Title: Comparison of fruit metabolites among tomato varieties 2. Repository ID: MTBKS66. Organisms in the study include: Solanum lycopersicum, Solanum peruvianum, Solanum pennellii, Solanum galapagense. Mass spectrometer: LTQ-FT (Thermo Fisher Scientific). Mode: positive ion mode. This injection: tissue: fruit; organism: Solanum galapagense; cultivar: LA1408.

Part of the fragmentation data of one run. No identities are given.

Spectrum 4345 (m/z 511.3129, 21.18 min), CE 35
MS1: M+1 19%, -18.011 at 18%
```text
330.0593(136)
331.1282(134)
349.1412(999)
439.3027(140)
441.7485(189)
456.7446(347)
466.9258(159)
472.7641(144)
493.1053(294)
494.9767(203)
```

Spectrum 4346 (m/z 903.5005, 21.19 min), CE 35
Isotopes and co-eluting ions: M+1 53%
```text
255.3126(58)
417.3218(161)
435.2615(294)
579.2228(999)
705.3900(75)
723.2994(44)
741.2067(242)
```

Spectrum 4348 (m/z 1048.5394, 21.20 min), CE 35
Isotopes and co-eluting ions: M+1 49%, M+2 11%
```text
394.4715(203)
412.3791(755)
430.3517(235)
435.3260(63)
574.4651(353)
592.2231(103)
886.4032(54)
916.5297(68)
1029.8972(254)
1030.5295(999)
```

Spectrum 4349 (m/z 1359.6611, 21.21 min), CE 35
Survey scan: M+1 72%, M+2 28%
```text
1087.8131(999)
1289.8212(907)
1308.4280(923)
1311.7017(461)
1325.3020(727)
```

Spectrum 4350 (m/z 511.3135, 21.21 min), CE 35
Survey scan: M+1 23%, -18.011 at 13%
```text
219.1411(236)
331.2974(300)
349.1696(999)
465.0692(237)
468.0079(232)
475.2213(300)
483.3773(345)
492.6806(454)
493.3923(429)
493.9999(450)
```

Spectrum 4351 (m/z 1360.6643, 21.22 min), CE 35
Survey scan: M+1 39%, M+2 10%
```text
695.4941(561)
696.6713(116)
1018.1455(928)
1022.9233(222)
1162.2888(219)
1179.7234(214)
1268.4686(974)
1292.5981(870)
1335.1855(999)
```

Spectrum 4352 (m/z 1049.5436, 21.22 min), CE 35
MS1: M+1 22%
```text
394.4371(62)
395.3571(65)
412.3721(134)
413.4850(139)
431.4005(54)
574.5634(50)
575.4630(98)
1031.5745(999)
```

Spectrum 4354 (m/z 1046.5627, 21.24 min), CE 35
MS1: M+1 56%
```text
1028.4863(999)
```

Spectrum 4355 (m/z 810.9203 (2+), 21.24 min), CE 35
```text
666.1636(235)
679.7817(493)
680.4604(479)
722.5814(253)
736.2927(999)
737.0580(953)
787.8129(207)
788.6430(179)
1164.4869(298)
1221.5096(165)
```

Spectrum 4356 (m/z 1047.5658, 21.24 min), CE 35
```text
1029.4768(999)
```

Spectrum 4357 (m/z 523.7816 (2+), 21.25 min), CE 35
```text
273.9850(339)
343.2245(316)
360.0362(300)
361.2549(594)
375.2686(670)
376.2365(999)
411.4769(352)
477.1429(488)
505.1348(331)
514.4880(322)
```

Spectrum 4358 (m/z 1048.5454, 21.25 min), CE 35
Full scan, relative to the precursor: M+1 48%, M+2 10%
```text
412.4372(50)
1030.4652(999)
```

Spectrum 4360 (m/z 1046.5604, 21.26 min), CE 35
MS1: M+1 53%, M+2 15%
```text
1028.4978(999)
```

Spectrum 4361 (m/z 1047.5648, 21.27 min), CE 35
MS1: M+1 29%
```text
1029.4204(999)
```

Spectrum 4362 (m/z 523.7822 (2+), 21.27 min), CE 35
```text
275.1421(195)
362.2874(272)
367.5800(233)
374.3152(398)
375.2477(221)
376.2714(999)
411.2804(348)
477.2061(294)
479.5507(184)
504.9489(461)
```

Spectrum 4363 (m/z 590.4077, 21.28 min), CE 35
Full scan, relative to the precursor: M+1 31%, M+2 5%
```text
255.1826(133)
572.4300(999)
573.4000(49)
```

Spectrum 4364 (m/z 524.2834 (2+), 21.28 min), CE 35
```text
344.0973(150)
362.3577(785)
377.1855(415)
395.1580(234)
411.0298(738)
413.0266(173)
470.4945(152)
488.8055(294)
506.2466(999)
618.9699(157)
```

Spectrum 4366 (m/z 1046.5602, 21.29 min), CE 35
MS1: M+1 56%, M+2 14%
```text
1028.4941(999)
```

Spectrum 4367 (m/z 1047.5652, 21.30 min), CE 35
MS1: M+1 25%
```text
1029.5139(999)
```

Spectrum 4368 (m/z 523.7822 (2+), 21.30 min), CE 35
```text
361.3260(178)
362.2945(227)
375.3700(582)
376.3174(999)
394.0415(225)
411.2011(407)
471.0258(201)
477.0157(193)
487.1758(178)
505.2280(789)
```

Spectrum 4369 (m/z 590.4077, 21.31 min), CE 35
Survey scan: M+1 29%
```text
255.2664(131)
572.3867(999)
573.4375(42)
```

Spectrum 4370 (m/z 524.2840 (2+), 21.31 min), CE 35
```text
362.1476(999)
376.4538(380)
377.3605(721)
411.1053(515)
479.8890(641)
505.8188(696)
506.4547(738)
507.5927(413)
573.4785(500)
642.5862(427)
```

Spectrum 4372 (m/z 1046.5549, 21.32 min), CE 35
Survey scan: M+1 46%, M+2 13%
```text
1028.5079(999)
```

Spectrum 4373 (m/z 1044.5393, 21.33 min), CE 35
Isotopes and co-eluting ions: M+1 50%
```text
1026.4786(999)
```

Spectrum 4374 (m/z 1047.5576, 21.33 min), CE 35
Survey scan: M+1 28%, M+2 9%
```text
1029.4805(999)
```

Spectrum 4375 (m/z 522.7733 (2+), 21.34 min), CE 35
```text
349.0237(133)
362.3578(154)
374.1870(146)
375.4608(415)
376.3040(999)
391.9916(83)
394.3281(93)
446.7347(84)
478.0519(85)
505.0322(498)
```

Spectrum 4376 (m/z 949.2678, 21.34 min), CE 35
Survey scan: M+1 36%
```text
303.1749(787)
345.3227(207)
437.0735(215)
589.4112(999)
623.2020(804)
624.3167(459)
787.0018(407)
810.7975(213)
900.5651(547)
931.3116(358)
```

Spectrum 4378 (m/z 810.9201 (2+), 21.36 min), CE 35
```text
666.6041(69)
680.0438(469)
723.0155(86)
736.5851(999)
737.5248(71)
787.9492(114)
793.2192(90)
1065.4835(75)
1164.4875(149)
1165.5247(74)
```

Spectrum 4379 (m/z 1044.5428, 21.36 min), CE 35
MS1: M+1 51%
```text
912.4818(42)
1026.4495(999)
```

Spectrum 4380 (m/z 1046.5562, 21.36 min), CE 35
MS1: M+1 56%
```text
1028.5107(999)
```

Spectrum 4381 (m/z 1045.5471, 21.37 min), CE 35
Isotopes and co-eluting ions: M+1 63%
```text
1027.4514(999)
```

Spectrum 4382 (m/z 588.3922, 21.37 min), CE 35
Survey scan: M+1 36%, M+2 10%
```text
570.3768(999)
```

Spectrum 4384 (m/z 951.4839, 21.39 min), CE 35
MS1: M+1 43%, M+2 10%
```text
440.9780(409)
623.9692(478)
755.2408(402)
780.7720(999)
789.3245(319)
805.2315(414)
819.9340(242)
858.3743(494)
897.4305(565)
933.3181(270)
```

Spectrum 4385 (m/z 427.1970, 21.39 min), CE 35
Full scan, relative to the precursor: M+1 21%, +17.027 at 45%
```text
136.1450(51)
317.1901(587)
408.4398(777)
409.4413(999)
```

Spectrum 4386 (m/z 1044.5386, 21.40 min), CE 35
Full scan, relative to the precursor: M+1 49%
```text
912.5161(54)
1026.5076(999)
```

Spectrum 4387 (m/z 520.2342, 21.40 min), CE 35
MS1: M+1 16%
```text
373.2264(999)
391.1188(151)
502.1872(83)
```

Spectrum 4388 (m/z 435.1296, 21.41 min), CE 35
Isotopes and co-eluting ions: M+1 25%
```text
297.1290(109)
315.1175(121)
339.1458(132)
369.1361(50)
381.1798(52)
399.0760(103)
417.0827(999)
```

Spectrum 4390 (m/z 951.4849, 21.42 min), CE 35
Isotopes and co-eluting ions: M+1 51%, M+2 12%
```text
669.2347(191)
684.7457(669)
771.7601(125)
807.1329(96)
897.2568(170)
898.7986(583)
906.7299(175)
915.1545(290)
932.5358(999)
933.2752(452)
```

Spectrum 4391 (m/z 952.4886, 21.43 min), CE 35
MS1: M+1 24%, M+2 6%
```text
672.4770(262)
791.2715(657)
797.1672(204)
823.3199(999)
827.2530(232)
845.2668(214)
853.4599(209)
914.0877(333)
920.1008(560)
934.0825(536)
```

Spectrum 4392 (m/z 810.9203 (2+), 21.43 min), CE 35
```text
666.0639(120)
680.0060(505)
722.5867(106)
736.5524(999)
737.4145(92)
787.8406(87)
788.5659(100)
1065.4404(82)
1164.5375(173)
1165.6067(76)
```

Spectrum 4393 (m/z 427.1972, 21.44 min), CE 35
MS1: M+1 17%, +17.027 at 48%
```text
265.1728(175)
299.2955(114)
317.3098(913)
327.1973(132)
337.1583(202)
376.6725(173)
380.8108(88)
408.4723(999)
409.4240(934)
414.6757(226)
```

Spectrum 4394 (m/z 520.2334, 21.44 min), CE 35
```text
288.1432(47)
373.1821(999)
391.1394(146)
502.2465(100)
```

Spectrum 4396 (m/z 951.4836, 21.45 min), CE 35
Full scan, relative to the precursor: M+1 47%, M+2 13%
```text
697.0510(274)
706.3776(438)
733.0645(447)
804.5529(217)
839.1185(309)
871.4845(287)
909.1404(999)
918.9124(711)
919.5392(506)
937.5650(505)
```

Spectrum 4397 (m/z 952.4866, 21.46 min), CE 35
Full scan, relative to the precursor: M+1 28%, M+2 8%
```text
605.3061(230)
612.7671(266)
720.3187(379)
730.5513(250)
788.1179(299)
791.3362(243)
823.3058(999)
845.4443(671)
875.6041(379)
934.5428(875)
```

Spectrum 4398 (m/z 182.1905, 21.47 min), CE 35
```text
83.1372(79)
100.0697(999)
```

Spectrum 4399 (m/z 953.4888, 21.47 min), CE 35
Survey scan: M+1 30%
```text
528.8130(178)
628.9604(105)
773.2623(120)
791.1863(72)
824.2966(488)
833.2734(112)
846.4904(196)
877.1458(137)
921.0883(95)
935.3121(999)
```

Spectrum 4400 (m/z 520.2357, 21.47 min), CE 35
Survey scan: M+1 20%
```text
288.1013(45)
373.2592(999)
391.1284(154)
502.1804(114)
```

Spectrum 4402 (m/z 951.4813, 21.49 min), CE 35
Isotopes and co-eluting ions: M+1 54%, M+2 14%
```text
521.9907(369)
608.9150(214)
710.0872(999)
746.6885(917)
771.4547(340)
788.8953(153)
820.2812(319)
891.1970(252)
919.6646(381)
933.4228(559)
```

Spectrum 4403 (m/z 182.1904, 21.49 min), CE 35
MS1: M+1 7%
```text
83.1386(65)
100.0785(999)
```

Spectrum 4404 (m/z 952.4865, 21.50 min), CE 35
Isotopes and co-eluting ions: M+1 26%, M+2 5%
```text
592.8407(628)
703.3654(516)
784.3000(631)
791.0298(307)
805.2369(305)
810.5184(320)
844.5549(463)
877.4202(999)
919.9594(383)
933.9780(378)
```

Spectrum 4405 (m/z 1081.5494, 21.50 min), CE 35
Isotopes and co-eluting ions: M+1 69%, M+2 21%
```text
694.6168(692)
835.2010(727)
855.5608(302)
933.4952(530)
992.3696(728)
1010.2262(999)
1020.5234(454)
1037.8899(300)
1045.3741(351)
1051.5428(516)
```

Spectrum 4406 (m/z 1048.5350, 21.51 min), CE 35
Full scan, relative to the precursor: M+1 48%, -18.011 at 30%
```text
414.4702(123)
432.4307(355)
576.4304(93)
594.4792(332)
756.4107(42)
888.4640(101)
918.4551(232)
1002.6171(225)
1032.4956(999)
```

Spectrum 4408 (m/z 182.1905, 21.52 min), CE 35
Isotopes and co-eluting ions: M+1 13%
```text
83.1569(54)
100.0909(999)
```

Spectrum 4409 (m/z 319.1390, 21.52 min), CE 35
```text
127.0710(472)
217.2050(253)
230.2395(71)
231.1084(545)
233.0389(60)
261.2671(113)
263.0693(88)
273.0858(61)
283.0152(371)
300.8622(999)
```

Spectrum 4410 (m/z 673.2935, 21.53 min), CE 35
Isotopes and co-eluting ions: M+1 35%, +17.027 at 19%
```text
344.9990(869)
469.1747(600)
487.9834(977)
498.4150(718)
511.0060(999)
516.1931(713)
549.4943(654)
555.3934(741)
622.5357(577)
655.3105(563)
```

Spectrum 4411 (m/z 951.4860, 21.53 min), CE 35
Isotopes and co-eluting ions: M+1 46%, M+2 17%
```text
322.1247(303)
379.3580(283)
430.3138(252)
576.7780(614)
606.4432(431)
669.7474(999)
676.2102(280)
869.9022(620)
923.6496(413)
932.8616(796)
```

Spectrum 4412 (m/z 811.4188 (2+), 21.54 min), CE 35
```text
666.3561(131)
679.8215(131)
680.4879(508)
722.8130(111)
736.7835(999)
737.4970(341)
788.5402(247)
793.6732(114)
1066.4270(87)
1165.5459(217)
```

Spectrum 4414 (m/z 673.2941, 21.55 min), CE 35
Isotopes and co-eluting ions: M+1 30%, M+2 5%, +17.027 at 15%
```text
356.1994(562)
413.1310(316)
429.4590(479)
472.0563(410)
510.9763(523)
571.1190(301)
591.9046(276)
633.3434(497)
655.0994(999)
656.1901(254)
```

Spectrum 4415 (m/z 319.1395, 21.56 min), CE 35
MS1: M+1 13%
```text
109.0464(150)
127.1165(516)
199.2244(63)
217.2606(158)
231.0864(898)
233.1764(138)
265.1103(79)
273.2670(165)
283.3307(54)
301.0520(999)
```

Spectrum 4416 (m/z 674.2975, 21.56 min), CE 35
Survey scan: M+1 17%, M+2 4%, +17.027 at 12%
```text
322.3481(311)
450.3314(189)
459.0376(489)
481.1564(389)
562.1087(999)
588.6679(222)
638.3854(322)
639.3970(238)
656.1643(451)
656.8309(417)
```

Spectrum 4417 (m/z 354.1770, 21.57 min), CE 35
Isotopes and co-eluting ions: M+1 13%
```text
105.1437(50)
127.0386(57)
230.9783(391)
233.0618(49)
249.1514(135)
301.1060(233)
318.3107(120)
318.9333(999)
```

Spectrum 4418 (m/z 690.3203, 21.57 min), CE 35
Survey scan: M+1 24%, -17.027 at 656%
```text
329.2518(108)
388.2172(96)
521.6177(155)
528.3503(999)
577.5196(215)
641.9723(72)
645.8166(336)
653.7170(82)
672.1718(501)
681.8123(73)
```

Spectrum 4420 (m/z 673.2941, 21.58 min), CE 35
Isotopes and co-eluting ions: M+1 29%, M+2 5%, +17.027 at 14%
```text
337.3963(260)
420.1336(177)
508.0571(701)
511.1550(786)
549.1304(266)
591.9081(588)
611.2937(202)
629.8150(196)
635.6843(216)
655.5375(999)
```

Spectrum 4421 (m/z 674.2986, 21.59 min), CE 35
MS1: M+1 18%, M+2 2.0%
```text
329.0077(293)
352.2039(436)
538.7434(356)
541.8896(182)
576.5037(214)
590.7947(233)
613.1437(180)
628.9525(220)
656.3055(999)
660.1194(502)
```

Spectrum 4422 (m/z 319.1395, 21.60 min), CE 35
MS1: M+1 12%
```text
127.1677(536)
189.0733(194)
231.0503(208)
263.1423(118)
273.1889(243)
274.7857(129)
283.2273(133)
291.0837(104)
300.9824(999)
302.1134(230)
```

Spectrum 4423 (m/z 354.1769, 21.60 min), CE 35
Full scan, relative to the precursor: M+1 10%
```text
127.1396(81)
230.9906(430)
233.1015(46)
249.1370(143)
301.0654(253)
318.3282(141)
318.9649(999)
```

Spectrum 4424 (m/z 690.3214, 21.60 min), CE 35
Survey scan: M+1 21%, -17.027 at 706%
```text
370.2458(185)
388.8180(199)
520.6636(301)
528.4659(609)
577.5886(212)
585.3177(193)
645.4415(346)
654.4530(290)
672.0700(999)
681.8672(217)
```

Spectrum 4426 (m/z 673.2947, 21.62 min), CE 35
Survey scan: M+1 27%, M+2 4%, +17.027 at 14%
```text
442.9280(452)
511.1155(602)
524.2032(668)
540.9642(217)
543.0908(211)
552.1933(416)
592.2827(254)
598.3972(230)
623.3718(227)
655.2781(999)
```

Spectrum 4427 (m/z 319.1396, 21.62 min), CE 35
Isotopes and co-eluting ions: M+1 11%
```text
108.9986(66)
127.1548(679)
217.1206(62)
231.0508(756)
233.0327(63)
275.2530(63)
283.3355(109)
301.0355(999)
302.0561(119)
310.2107(77)
```

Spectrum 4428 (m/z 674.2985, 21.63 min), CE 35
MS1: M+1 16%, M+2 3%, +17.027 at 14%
```text
343.2769(200)
387.3715(311)
424.2332(999)
505.8917(263)
512.1777(226)
543.6702(279)
545.2584(271)
592.8232(736)
605.4036(481)
656.3563(325)
```

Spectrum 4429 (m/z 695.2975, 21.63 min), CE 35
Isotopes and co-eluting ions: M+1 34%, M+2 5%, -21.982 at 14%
```text
506.0927(47)
520.0930(85)
627.1223(55)
645.1994(317)
663.2233(121)
677.1089(999)
```

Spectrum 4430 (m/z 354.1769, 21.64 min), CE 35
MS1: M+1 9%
```text
127.1505(52)
230.9398(430)
233.0600(41)
248.8690(169)
300.9977(237)
318.8706(999)
```

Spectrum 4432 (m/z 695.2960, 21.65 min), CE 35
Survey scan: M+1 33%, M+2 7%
```text
506.0031(44)
520.2514(73)
627.2861(79)
645.2443(370)
663.2437(119)
677.1355(999)
```

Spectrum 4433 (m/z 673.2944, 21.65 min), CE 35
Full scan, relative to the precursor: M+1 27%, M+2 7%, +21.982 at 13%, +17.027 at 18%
```text
254.1480(249)
355.0977(230)
419.4078(440)
425.4367(413)
488.3478(241)
496.2205(520)
520.2310(539)
583.9247(344)
629.3651(408)
655.3292(999)
```

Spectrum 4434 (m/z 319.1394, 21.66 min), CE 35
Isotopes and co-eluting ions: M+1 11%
```text
127.0863(290)
217.0869(203)
231.2806(235)
235.1322(90)
261.2158(216)
272.7332(106)
275.0723(108)
301.2278(999)
302.3061(173)
310.7385(240)
```

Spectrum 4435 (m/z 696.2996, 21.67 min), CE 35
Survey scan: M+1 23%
```text
507.1854(44)
521.1262(48)
642.0502(41)
645.3077(58)
646.3015(404)
664.3259(117)
677.3361(156)
678.1943(999)
```

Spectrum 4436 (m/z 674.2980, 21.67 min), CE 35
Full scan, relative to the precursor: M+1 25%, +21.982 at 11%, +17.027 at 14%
```text
445.2529(119)
494.4005(133)
566.7846(532)
589.8472(190)
594.4128(186)
630.2094(246)
647.0082(999)
656.3964(174)
657.7531(234)
658.8232(614)
```

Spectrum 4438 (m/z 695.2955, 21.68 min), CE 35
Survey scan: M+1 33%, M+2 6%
```text
506.0990(57)
520.0748(98)
627.1921(66)
645.2353(340)
663.2034(115)
677.1085(999)
```

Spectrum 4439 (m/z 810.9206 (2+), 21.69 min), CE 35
```text
666.0097(146)
679.7773(298)
680.4479(247)
722.3956(93)
736.5472(999)
737.3701(88)
787.8226(113)
1164.5049(166)
1165.5060(93)
1221.5269(83)
```

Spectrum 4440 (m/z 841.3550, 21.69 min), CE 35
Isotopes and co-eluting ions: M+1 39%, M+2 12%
```text
464.2020(63)
490.2106(60)
522.1062(155)
629.1453(62)
643.1304(57)
647.2917(477)
679.1418(999)
773.2585(58)
791.2672(50)
809.3688(301)
```

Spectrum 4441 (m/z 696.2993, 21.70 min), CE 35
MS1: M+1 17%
```text
293.2993(50)
507.1572(45)
521.1368(78)
628.1949(49)
646.1325(403)
660.1528(47)
664.1932(109)
678.1475(999)
```

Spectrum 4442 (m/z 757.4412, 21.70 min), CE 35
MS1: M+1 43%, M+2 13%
```text
297.3378(134)
303.1697(554)
458.5444(174)
582.2462(173)
597.8994(178)
611.9608(742)
626.3411(330)
664.5336(207)
739.1986(999)
740.8167(278)
```

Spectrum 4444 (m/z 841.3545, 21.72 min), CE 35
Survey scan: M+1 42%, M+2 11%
```text
464.2957(62)
490.2845(53)
522.1741(115)
629.3345(65)
643.0225(61)
647.2695(410)
679.1661(999)
773.1752(76)
791.2148(52)
809.2785(258)
```

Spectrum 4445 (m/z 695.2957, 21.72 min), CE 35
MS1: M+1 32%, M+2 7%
```text
222.2101(55)
293.2494(61)
506.0948(49)
520.2203(62)
538.2263(48)
645.2532(363)
663.2236(140)
677.1810(999)
678.4217(45)
```

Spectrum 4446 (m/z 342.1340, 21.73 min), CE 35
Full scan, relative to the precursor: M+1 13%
```text
147.0635(58)
204.0868(115)
205.0877(263)
222.0891(216)
306.2540(58)
324.3127(115)
325.2000(999)
```

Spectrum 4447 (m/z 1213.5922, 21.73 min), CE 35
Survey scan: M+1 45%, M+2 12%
```text
921.0181(367)
1051.3477(913)
1121.8132(526)
1195.3596(321)
1196.0470(999)
```

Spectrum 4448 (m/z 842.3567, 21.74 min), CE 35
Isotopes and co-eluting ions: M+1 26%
```text
522.2462(79)
523.2957(126)
612.2825(45)
630.0351(50)
647.3354(83)
648.3332(426)
652.8332(63)
679.2923(339)
680.2858(999)
810.2599(295)
```

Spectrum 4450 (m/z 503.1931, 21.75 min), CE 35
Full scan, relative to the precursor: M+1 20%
```text
161.1128(76)
163.1681(68)
175.0645(270)
217.1385(43)
291.2161(80)
311.0995(227)
323.1699(999)
325.2190(288)
341.1859(113)
485.1343(41)
```

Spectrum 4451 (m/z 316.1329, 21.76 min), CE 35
```text
187.1180(46)
270.2268(47)
298.3068(134)
299.1214(999)
```

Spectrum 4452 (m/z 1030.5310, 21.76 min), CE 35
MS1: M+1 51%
```text
394.4126(78)
412.3677(204)
574.4069(246)
575.3409(40)
736.4450(108)
868.4658(116)
898.4617(999)
899.5328(170)
```

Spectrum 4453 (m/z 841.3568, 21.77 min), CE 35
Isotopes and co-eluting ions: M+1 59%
```text
464.2086(59)
490.3126(82)
522.2771(134)
587.4645(42)
619.0151(51)
647.2968(464)
679.0917(999)
773.1352(57)
791.2072(89)
809.2575(315)
```

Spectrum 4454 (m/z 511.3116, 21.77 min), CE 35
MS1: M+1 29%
```text
219.1623(54)
255.1673(83)
313.2092(106)
330.7796(132)
347.0831(57)
349.1567(999)
356.2385(61)
431.2419(49)
483.3499(83)
493.3449(66)
```

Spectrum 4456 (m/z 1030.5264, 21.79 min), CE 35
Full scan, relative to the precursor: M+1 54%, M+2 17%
```text
394.4465(115)
412.3775(205)
574.4386(247)
736.4966(122)
868.3993(123)
898.4775(999)
899.5002(220)
1002.5488(41)
```

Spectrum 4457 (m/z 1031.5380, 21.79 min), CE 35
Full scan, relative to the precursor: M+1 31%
```text
395.3521(71)
412.5068(136)
413.4979(128)
574.4822(132)
575.4774(158)
737.4273(142)
869.4978(124)
898.7406(176)
899.4751(999)
900.5179(150)
```

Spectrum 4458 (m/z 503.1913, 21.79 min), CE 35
```text
161.0981(62)
163.1160(78)
175.1518(317)
291.2365(75)
311.1921(261)
323.2093(999)
325.3052(247)
341.1425(121)
459.3355(45)
485.2691(142)
```

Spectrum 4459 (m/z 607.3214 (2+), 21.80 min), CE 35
```text
363.2799(71)
395.2776(999)
396.2818(147)
578.3739(45)
```

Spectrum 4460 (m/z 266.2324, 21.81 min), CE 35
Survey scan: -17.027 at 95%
```text
166.0784(109)
167.0237(78)
174.0329(67)
202.0334(532)
222.0961(45)
238.0747(999)
248.1603(91)
249.1095(60)
257.9334(41)
```

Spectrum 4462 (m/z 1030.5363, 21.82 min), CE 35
```text
394.3271(88)
412.3657(211)
574.4178(259)
736.3744(128)
868.4584(129)
898.4963(999)
899.5858(195)
```

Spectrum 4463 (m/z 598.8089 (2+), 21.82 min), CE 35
```text
273.3619(250)
385.3784(290)
386.3333(226)
399.4652(216)
418.3110(307)
434.2558(294)
436.2340(999)
517.5954(228)
580.4294(784)
767.4377(212)
```

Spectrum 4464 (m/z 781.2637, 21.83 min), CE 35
```text
315.1996(633)
317.2923(308)
468.0792(228)
479.2128(979)
523.1794(205)
619.0590(467)
628.2644(381)
632.0656(925)
658.2504(999)
763.3564(295)
```
